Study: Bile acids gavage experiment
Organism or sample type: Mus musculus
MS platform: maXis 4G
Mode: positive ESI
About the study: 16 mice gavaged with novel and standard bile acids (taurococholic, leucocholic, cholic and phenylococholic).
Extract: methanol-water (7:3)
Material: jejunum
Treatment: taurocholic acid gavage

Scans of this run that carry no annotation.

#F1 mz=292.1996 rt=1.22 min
84.0860;3
86.1043;4
90.8813;3
91.0570;27
98.0987;3
107.0532;3
107.0887;4
110.0787;3
113.1177;5
119.0534;38
120.0505;3
134.0688;3
136.0795;3
144.0917;4
147.0461;100
148.0474;6
161.0519;4
171.1161;4
174.9818;3
204.1016;23

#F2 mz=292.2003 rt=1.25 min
91.0588;13
112.1147;4
119.0508;30
120.0579;5
147.0468;100
148.0501;9
181.0957;2
204.1044;8

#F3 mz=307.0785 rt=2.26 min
84.0843;3
97.0336;7
119.0885;4
120.0878;10
127.0874;3
134.0941;3
135.0324;16
136.0400;7
136.0658;64
137.0676;11
144.0873;8
152.0595;100
153.0415;13
153.0624;9
157.0191;3
175.0845;5
187.1581;4
207.1142;8
219.0210;4
243.1075;3
246.0952;5
249.1402;3

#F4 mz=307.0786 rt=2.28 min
97.0345;5
119.0359;3
120.0850;6
128.0482;2
129.1054;3
135.0304;13
136.0651;100
137.0656;10
144.0760;2
152.0592;86
153.0419;11
154.0468;2
162.0928;3
207.1143;3

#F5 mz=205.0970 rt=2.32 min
89.0447;7
91.0579;23
104.0523;4
115.0575;58
116.0591;5
117.0611;39
118.0402;5
118.0687;91
119.0717;10
128.0529;6
130.0689;35
131.0727;8
132.0838;26
140.0553;5
141.0559;4
142.0674;43
143.0745;100
144.0778;11
145.0711;4
146.0635;16
147.0633;7
170.0594;9

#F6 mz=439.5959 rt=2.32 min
97.0346;12
112.0545;100
113.0414;6
128.1039;6
136.0624;67
183.0961;8
185.0953;12
196.0771;7
203.1119;6
208.1149;7
217.0915;6
222.1172;6
226.0777;8
253.1327;12
269.1248;6
272.1905;7
281.1703;6
298.1426;8
313.1426;6
348.0691;22
372.1581;10
378.1447;6

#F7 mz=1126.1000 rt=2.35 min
188.0717;80
189.0743;10
205.0983;100
206.1032;9
922.0149;12
923.0349;5

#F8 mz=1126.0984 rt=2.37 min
144.0807;3
146.0622;2
188.0721;85
189.0732;8
205.0972;100
206.1034;13
922.0101;14
923.0145;6

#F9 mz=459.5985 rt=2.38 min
95.0256;7
97.0324;9
98.0357;5
112.0551;84
136.0656;73
137.0645;5
143.0644;5
152.0590;100
153.0416;5
176.9792;4
185.0680;4
186.0907;5
188.0716;8
201.1237;5
205.0957;8
245.0778;6
248.0817;4
282.0973;4
310.1450;5
339.1697;5
345.1423;5
348.0672;21

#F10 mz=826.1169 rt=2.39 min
129.1047;3
137.0737;2
146.0652;4
148.0611;3
188.0718;57
189.0735;7
201.1185;2
205.0961;17
206.1032;4
261.1488;3
353.2005;3
369.1346;3
622.0261;100
623.0405;14

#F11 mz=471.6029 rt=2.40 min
97.0359;4
102.0940;4
132.0886;4
136.0644;100
137.0632;9
152.0597;62
153.0589;4
156.0808;3
173.0917;5
188.0753;8
205.0982;4
215.1301;4
229.1183;3
252.1321;3
272.1873;4
272.9860;3
308.1574;4
317.0420;3
327.1456;4
346.0474;5
348.0714;13
458.2969;4

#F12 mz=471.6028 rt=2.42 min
97.0346;10
98.0352;3
110.0400;4
129.1077;5
136.0637;100
137.0663;9
152.0585;56
187.0718;5
193.0497;4
214.1066;3
227.1619;3
234.1365;3
248.0762;3
250.0922;4
268.1111;5
269.9724;3
283.1099;3
322.0148;3
330.0517;7
348.0730;9
349.0646;4
355.1761;4

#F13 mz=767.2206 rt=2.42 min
252.0729;39
261.1319;2
384.1140;100
385.1187;19

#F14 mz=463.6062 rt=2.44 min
84.0871;4
97.0325;4
98.0361;3
130.0536;3
135.0354;2
136.0644;100
137.0657;5
152.0587;5
157.1409;2
176.9989;3
189.0903;3
198.1122;2
199.0623;2
231.0766;3
234.1441;2
250.0888;8
261.1387;5
268.1041;6
330.0591;12
348.0691;10
410.1975;3
425.2081;2

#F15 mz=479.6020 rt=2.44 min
80.0578;6
97.0331;5
109.0522;5
136.0648;61
148.0444;6
152.0320;5
152.0588;100
153.0564;5
185.1350;5
214.0685;6
226.1176;6
232.0842;14
248.1154;6
260.0852;5
269.1134;5
292.9818;5
301.1758;5
348.0625;14
364.0183;5
409.0215;5

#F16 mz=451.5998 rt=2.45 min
97.0297;5
99.0440;6
112.0593;7
129.1036;12
136.0656;100
137.0649;11
152.0636;6
171.0753;6
176.9943;6
185.0585;6
213.1189;6
217.0803;8
264.0048;6
278.0381;5
308.1033;6
341.1829;7
348.0664;9
353.0713;7
363.1640;6
388.2343;5
424.1751;6
433.1124;5

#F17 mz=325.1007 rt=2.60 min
84.0776;9
94.0691;23
122.0647;23
134.0659;22
148.0421;9
149.0740;43
150.0578;100
151.0605;13
151.0868;19
161.0693;8
168.0672;8
176.0947;8
177.0636;7
177.1084;8
178.0741;8
179.0839;17
187.0884;11
189.0689;9
214.1114;7
217.0643;14
247.0627;8
249.0838;7

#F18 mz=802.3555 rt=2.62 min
86.1008;25
185.0935;19
213.0864;63
235.0904;16
242.1498;17
243.1097;34
308.1596;16
326.1687;90
327.1292;20
339.1997;20
343.1954;30
442.1517;23
454.2296;98
455.2290;19
459.1814;44
460.1765;23
477.1939;61
478.1947;17
568.2735;45
669.3212;27
785.3309;29
802.3552;100

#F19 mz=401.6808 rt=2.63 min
86.1006;13
88.0449;17
134.0482;38
153.0680;14
167.0818;13
171.0765;27
183.1496;50
185.0926;100
196.0607;26
211.1413;24
213.0879;83
217.0807;34
235.0911;19
242.1495;14
243.1086;14
282.1093;17
291.1342;16
308.1571;26
326.1699;55
332.1119;16
339.2019;17
343.1966;12

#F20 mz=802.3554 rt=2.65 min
86.1024;15
185.0934;19
213.0883;43
242.1504;16
243.1066;29
308.1594;17
326.1696;66
327.1301;14
339.1998;14
343.1964;18
349.1337;17
442.1534;23
443.1463;13
454.2273;76
455.2326;23
459.1814;37
460.1665;29
477.1904;59
568.2704;31
669.3167;24
785.3298;14
802.3577;100

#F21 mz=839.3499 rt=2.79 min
177.0863;9
243.1103;25
298.1002;17
345.1335;9
348.1429;9
355.1341;9
363.1499;11
366.1742;13
372.1550;27
412.1566;10
460.1865;13
477.2108;18
491.2069;11
519.2169;11
548.2300;13
588.2506;19
605.2594;31
606.2533;30
663.2712;20
821.3428;12
822.3458;10
839.3550;100

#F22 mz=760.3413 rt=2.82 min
86.1015;18
129.1066;18
185.0898;19
213.0882;31
229.0919;8
230.1492;7
243.1515;7
249.1071;47
250.1149;7
298.1760;10
310.0215;7
326.1738;44
327.1825;11
377.1888;23
426.2377;7
454.2187;15
455.2260;12
478.2484;15
569.2908;7
664.2610;7
669.3153;9
760.3442;100

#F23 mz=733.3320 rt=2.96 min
101.0757;5
200.1062;6
205.1163;6
231.0601;10
244.0861;5
244.1298;5
248.0845;14
253.1618;6
315.1362;8
343.1201;10
359.1182;65
360.1185;9
402.1632;5
412.1452;6
413.1334;9
413.1675;5
430.1556;100
431.1606;18
458.1777;5
529.2283;27
530.2367;7
616.2576;9

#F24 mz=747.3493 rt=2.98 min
101.0761;15
200.1052;12
205.1189;17
227.0669;13
244.0924;23
300.1495;8
315.1303;9
343.1266;21
355.1240;55
356.1285;15
373.1360;77
374.1394;15
386.2013;9
416.1743;13
426.1629;49
427.1650;11
444.1701;100
445.1757;24
515.2480;12
525.2267;9
543.2420;45
544.2478;12

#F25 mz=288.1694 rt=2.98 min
84.0840;5
117.0605;5
128.0639;18
129.0727;42
130.0741;6
141.0696;5
144.0829;11
155.0681;9
156.0823;86
157.0901;10
158.0875;4
166.0631;8
167.0736;28
167.1211;5
168.0808;36
169.0765;17
172.0895;5
182.0884;4
183.0920;100
184.0931;20
185.1099;9
229.0948;11

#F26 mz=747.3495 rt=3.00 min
86.1013;15
101.0740;29
171.1126;13
187.1083;29
200.1051;20
244.0910;30
245.0786;17
315.1339;23
343.1224;15
355.1235;74
356.1331;13
373.1354;89
374.1355;17
416.1791;17
426.1677;42
427.1740;21
444.1697;100
445.1697;26
486.1773;16
515.2482;17
543.2403;37
544.2460;18

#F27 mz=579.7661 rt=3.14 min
118.0909;12
129.1048;11
136.0600;5
159.1158;16
187.0726;11
187.1074;11
205.1181;100
206.1174;11
208.1100;10
209.0921;10
213.1227;5
226.1214;7
240.1327;6
258.1452;6
259.0917;7
367.1743;8
373.1271;6
379.1589;5
401.1652;5
413.1359;7
524.1982;12
528.2070;6

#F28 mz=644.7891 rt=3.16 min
101.0728;6
102.0607;7
118.0900;5
129.0666;9
143.1204;5
147.0799;7
159.1151;6
187.1068;24
205.1192;100
206.1229;21
212.1015;5
240.1010;16
241.0812;5
243.1450;5
256.1316;5
258.1059;33
259.1105;10
284.1257;5
304.1870;15
355.1534;4
413.1588;12
457.1790;5

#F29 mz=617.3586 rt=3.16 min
115.0917;13
129.1023;7
146.0257;7
157.1105;7
213.0950;7
219.1399;11
225.1256;36
239.1591;8
253.1639;36
254.1704;16
274.1360;7
286.1332;7
358.2010;12
359.2196;7
371.2415;7
382.1955;8
399.2337;28
470.2947;6
498.2983;7
516.3146;10
555.3569;11
617.3589;100

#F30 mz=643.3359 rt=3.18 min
84.0888;8
102.0580;7
115.0923;7
147.0800;11
187.0729;10
187.1070;8
205.1184;100
206.1303;10
207.1200;7
212.1019;13
216.0984;8
223.0673;7
226.1254;7
240.0962;8
258.1050;18
304.1859;14
373.1227;8
377.1331;10
431.1999;7
444.3019;7
640.2133;8
643.3408;8

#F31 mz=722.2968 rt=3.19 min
116.0756;3
199.1104;12
201.0895;5
205.1169;4
207.1108;34
208.1037;4
219.0799;6
219.0983;9
227.1022;43
228.1012;5
235.1083;14
236.1081;4
261.1180;4
292.1331;4
298.1357;5
316.1485;100
317.1581;25
342.1301;4
361.1503;8
407.1552;17
633.2445;10
722.2930;18

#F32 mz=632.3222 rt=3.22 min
84.0876;8
110.0737;8
129.1024;13
133.0645;18
159.0797;16
167.0792;14
197.1293;9
203.1058;10
216.0975;11
219.1314;18
227.0716;9
229.1201;10
229.1556;10
230.2157;22
244.0924;100
245.1011;13
286.1394;9
305.1326;9
313.1116;9
315.1304;77
414.1945;17
447.2131;8

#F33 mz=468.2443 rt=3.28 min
84.0871;11
86.1008;22
102.0597;11
115.0896;14
120.0854;19
129.1052;57
185.0944;11
198.1235;20
213.0882;11
217.0866;9
226.1174;51
226.1539;23
230.1123;8
234.1079;11
244.1307;10
278.1455;9
314.1359;43
323.1671;13
331.1585;100
332.1665;15
341.1828;15
373.2281;13

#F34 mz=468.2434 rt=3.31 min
84.0862;18
106.0548;11
120.0862;11
129.1044;31
143.1201;14
156.0880;14
198.1275;20
201.1241;17
217.0794;15
226.1180;48
226.1604;24
227.1107;14
229.1169;12
258.1375;12
258.1627;11
313.1472;12
314.1364;22
323.1695;24
331.1613;100
341.1819;27
433.2040;18
459.2487;13

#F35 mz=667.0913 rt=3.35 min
129.1067;6
130.0521;11
143.1199;21
148.0646;6
159.0785;12
171.1146;14
187.0714;21
189.0895;12
215.1022;9
217.0831;10
227.0659;62
245.0760;31
247.1286;7
258.1069;18
286.1393;9
288.1194;29
298.1023;10
316.1134;100
317.1153;14
387.1497;42
388.1490;11
486.2170;10

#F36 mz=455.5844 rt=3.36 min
84.0861;17
86.0999;16
102.0589;15
103.0565;8
104.0599;12
120.0834;9
129.1055;100
136.0790;24
147.1157;14
173.0912;8
183.1498;8
185.0905;10
197.1660;10
201.0850;14
201.1235;24
209.0906;11
213.0961;10
215.1377;8
226.1237;9
240.1295;11
244.1350;10
344.1213;9

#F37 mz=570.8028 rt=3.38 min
129.1065;31
169.1377;10
173.0967;7
197.1304;8
199.1063;24
201.0850;13
201.1246;8
213.0880;11
215.1058;19
226.1236;11
227.1019;100
228.1043;19
244.1282;14
247.1230;10
258.1473;9
312.1552;12
326.1674;48
327.1721;12
346.1943;20
373.1692;8
441.2021;23
442.1897;8

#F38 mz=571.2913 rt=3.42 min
86.1023;9
101.0756;6
102.0588;9
129.1064;19
157.1330;7
187.1081;8
199.1112;9
211.1088;6
213.0786;6
215.1389;8
226.1136;7
227.1040;14
231.0988;100
232.1012;10
247.1255;7
286.1402;6
300.1500;8
326.1660;6
440.2372;7
441.1955;13
443.2191;8
490.2119;6

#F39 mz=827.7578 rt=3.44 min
84.0830;9
106.0571;16
129.1050;100
130.1065;9
141.1083;9
155.0809;9
183.1504;25
187.1448;11
203.0991;16
208.1060;9
209.0979;14
213.0912;20
214.0847;13
217.0886;12
226.1185;24
240.1292;22
244.1316;30
313.1803;15
355.1593;20
383.1502;9
386.1592;11
589.2510;9

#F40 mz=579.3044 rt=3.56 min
127.0548;10
129.1042;27
148.0634;14
173.0573;26
187.1095;26
215.1023;62
226.1558;87
227.1054;9
227.1600;11
244.1331;10
247.1312;12
272.1201;25
325.2198;30
375.2253;15
387.1485;74
388.1484;18
458.2228;16
472.2716;100
473.2741;21
474.2798;11
486.2205;21
525.3371;19

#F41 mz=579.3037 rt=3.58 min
102.0610;10
129.1063;15
167.1208;11
169.0972;12
173.0553;29
185.0946;13
187.1081;33
189.0801;10
215.1056;13
226.1571;71
244.1275;12
256.1642;12
272.1262;12
274.1359;10
284.1149;13
286.1582;10
369.1411;16
375.2200;17
387.1450;49
472.2743;100
473.2776;20
486.2299;12

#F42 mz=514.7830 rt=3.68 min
86.1019;14
87.1047;8
127.0530;10
129.1062;39
145.0632;12
152.0609;8
173.0582;24
173.1272;10
187.1097;44
205.0592;8
213.0875;11
215.1035;35
226.1185;16
226.1557;52
227.1022;13
242.1853;9
246.1896;19
272.1198;11
343.2329;100
344.2356;28
387.1498;12
388.1512;11

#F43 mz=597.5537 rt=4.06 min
101.0749;11
120.0881;17
129.1063;23
133.0673;9
153.0874;7
195.1108;9
199.0755;8
199.1056;8
199.1843;11
202.1292;8
213.0906;8
221.1268;100
222.1347;12
226.1178;7
226.1585;13
237.1445;7
278.1261;8
328.1618;9
331.1581;25
332.1613;8
406.2302;7
594.2525;7

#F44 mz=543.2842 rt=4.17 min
84.0863;8
103.0647;7
120.0830;49
121.0841;8
126.0550;8
129.1051;100
130.1018;10
136.0785;8
171.1197;9
199.1098;13
201.1026;16
211.1484;10
245.1204;15
246.1326;11
276.1685;17
281.1141;18
357.2708;8
409.2037;13
410.1993;11
468.2736;8
530.2933;26
543.2824;10

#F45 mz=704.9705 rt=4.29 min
102.0604;20
104.0578;43
120.0862;15
129.1055;60
136.0790;22
149.0795;24
157.0994;22
181.0983;21
186.1273;17
187.1455;40
201.1215;28
209.0940;16
215.1409;22
229.1194;29
232.1146;15
260.1051;100
282.1076;15
373.1880;41
385.2794;15
602.3499;16
602.6808;16
619.3264;15

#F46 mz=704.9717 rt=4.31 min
102.0601;35
104.0566;15
129.1048;54
136.0790;13
157.1016;15
181.0987;13
187.1428;24
201.1260;31
203.0663;18
209.0905;23
214.1573;13
215.1424;23
229.1209;27
243.0771;24
243.1314;15
260.1037;100
261.1101;16
304.1118;15
333.0631;15
373.1832;27
385.7612;14
668.9031;20

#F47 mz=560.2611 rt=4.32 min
105.0734;9
148.0089;7
151.1201;6
155.0884;9
165.0554;6
200.1371;6
237.1369;6
239.1179;5
244.1214;5
251.1525;7
333.0589;8
336.1367;5
355.1768;5
374.2801;5
407.1939;6
506.2238;10
560.2566;100

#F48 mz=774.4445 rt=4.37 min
84.0523;2
126.0246;4
337.2505;2
355.2601;2
450.2742;2
462.2665;27
463.2647;8
465.2043;2
480.2750;100
481.2779;28
482.2798;6
483.2814;3
498.2870;26
499.2866;5
500.2975;3
514.2838;3
516.2946;6
517.3043;7
538.2763;3

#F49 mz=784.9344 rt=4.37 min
126.0235;4
161.1351;3
288.1297;4
337.2486;8
462.2605;19
463.2722;8
464.2668;4
480.2115;4
480.2756;100
481.2775;46
482.2801;9
496.2812;4
498.2882;27
499.2913;12
503.2794;3
516.2953;13
517.2983;6
520.2599;5
533.3277;7
538.2780;25
539.2748;11
540.2720;5

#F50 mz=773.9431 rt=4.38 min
126.0213;3
201.1270;5
229.1172;2
279.1610;2
337.2504;6
355.2557;3
450.2733;2
462.2666;15
463.2619;4
464.2621;5
470.2564;2
480.2090;3
480.2769;100
481.2816;28
482.2699;6
496.2639;5
498.2821;23
499.2863;14
514.2749;2
516.2967;5
517.2989;6

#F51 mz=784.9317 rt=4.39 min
126.0227;13
213.0871;7
240.1014;8
462.2642;10
463.2688;11
480.2761;100
481.2786;14
482.2806;11
496.2220;7
496.2712;12
498.2797;48
499.2839;14
514.2780;13
516.2841;11
520.2558;7
533.3284;8
538.2251;9
538.2821;27
539.2808;25
540.2772;10
541.2775;9
560.2736;9

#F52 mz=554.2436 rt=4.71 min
148.0058;51
227.1606;5
337.2517;7
338.2562;4
359.2358;4
376.1600;4
395.2557;11
396.2571;9
413.2696;17
414.2683;7
462.2633;6
484.2458;20
485.2399;6
501.2177;4
502.2613;15
503.2651;6
518.2171;8
519.2272;4
520.2704;14
536.2333;18
538.2460;7
554.2450;100

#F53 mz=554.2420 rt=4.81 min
104.0603;4
148.0060;38
210.1324;5
240.1961;4
319.2515;5
337.2494;7
377.2431;4
395.2545;10
396.2540;5
413.2160;4
413.2672;29
414.2703;9
430.2120;4
463.2667;7
484.2519;21
485.2477;8
500.2119;8
502.2540;30
520.2722;13
536.2395;14
538.2846;22
554.2419;100

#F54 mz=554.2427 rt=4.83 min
148.0048;37
184.0735;5
227.1396;5
240.0985;5
319.2583;8
327.1482;5
359.2256;6
395.2581;20
396.2518;5
413.2638;13
414.2622;5
484.2489;23
485.2583;5
502.2555;19
503.2577;10
518.2300;7
520.2646;16
536.2176;11
537.2483;5
538.2734;19
539.2814;8
554.2440;100

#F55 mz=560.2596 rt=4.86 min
95.0665;6
126.0283;6
175.1181;5
188.0019;7
220.0921;6
226.1805;11
235.0308;5
269.1621;6
272.0789;6
288.1442;6
324.1187;12
442.2478;6
505.2458;6
558.2164;14
558.2504;9
560.2603;100

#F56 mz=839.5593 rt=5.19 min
86.1029;17
104.0564;9
110.0742;22
120.0906;9
129.1036;15
136.0780;16
155.0836;10
159.0748;9
166.0593;9
175.0901;12
183.1493;18
201.1250;9
209.1048;8
213.1633;9
215.1388;16
226.1209;10
235.1066;13
251.1099;8
271.1048;10
431.2762;100
432.2762;34
544.2637;8

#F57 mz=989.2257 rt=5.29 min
102.0603;16
104.0576;16
120.0834;82
216.0987;14
218.1499;25
244.0922;87
319.1977;68
320.1968;20
357.1401;100
358.1367;19
450.2337;21
451.2399;14
470.2201;55
471.2350;22
473.1626;18
536.2030;18
571.2682;16
581.2794;15
607.2742;14
709.3333;17
808.4211;14
955.4632;16

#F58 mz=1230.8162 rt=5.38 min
242.1431;3
244.0911;4
337.2364;2
355.2625;3
373.2727;14
374.2697;5
375.2834;3
392.2860;3
431.2801;5
670.3301;2
739.2593;3
800.5759;3
801.5880;3
817.5789;62
818.5885;100
819.5906;56
820.5876;12
821.5876;4
823.4249;3
826.0031;2
839.5757;2
840.5680;4

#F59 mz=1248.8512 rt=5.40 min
355.2617;2
373.2789;4
374.2766;2
426.3193;25
427.3242;13
428.3225;2
431.2761;51
432.2829;14
449.2819;3
449.3125;2
817.5690;4
818.5857;16
819.5844;9
820.6015;3
834.6158;3
835.6114;6
836.6181;7
839.4482;3
839.5652;100
840.5671;55
841.5679;17
842.5799;4

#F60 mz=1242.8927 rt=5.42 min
197.1261;6
260.1077;6
355.2691;10
357.1712;6
366.1189;6
373.2811;12
426.2739;11
426.3161;100
427.3287;15
431.2701;13
432.2749;11
470.2111;9
658.2505;6
817.4666;9
817.5849;73
818.5875;26
819.5853;21
834.6129;42
835.6089;31
839.5627;41
1113.8972;6
1135.5907;6

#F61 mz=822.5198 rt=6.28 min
120.0827;2
146.9841;14
184.0784;3
337.2755;5
338.2765;3
359.2579;3
483.2471;50
484.2522;14
485.2516;4
542.2619;3
542.3217;100
543.3248;35
544.3290;6

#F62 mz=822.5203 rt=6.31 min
86.1030;3
111.0877;2
146.9838;6
182.0846;2
184.0729;9
197.1310;2
226.1534;2
231.0688;2
337.2701;7
338.2748;2
359.2489;4
360.2559;2
474.1485;2
483.1887;3
483.2443;39
484.2486;12
507.2491;3
520.3431;3
542.3174;100
543.3199;22
544.3262;4
566.3160;7

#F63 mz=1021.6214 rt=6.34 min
84.0550;2
184.0750;69
185.0704;3
186.0761;3
337.2713;4
459.2395;2
478.2923;7
483.2507;3
500.2750;4
504.3070;4
520.3391;7
521.3419;2
522.2497;4
542.3220;30
543.3221;10
544.2491;3
544.3348;100
545.3387;28
546.3425;4
548.2771;4
566.3187;3
590.3293;3
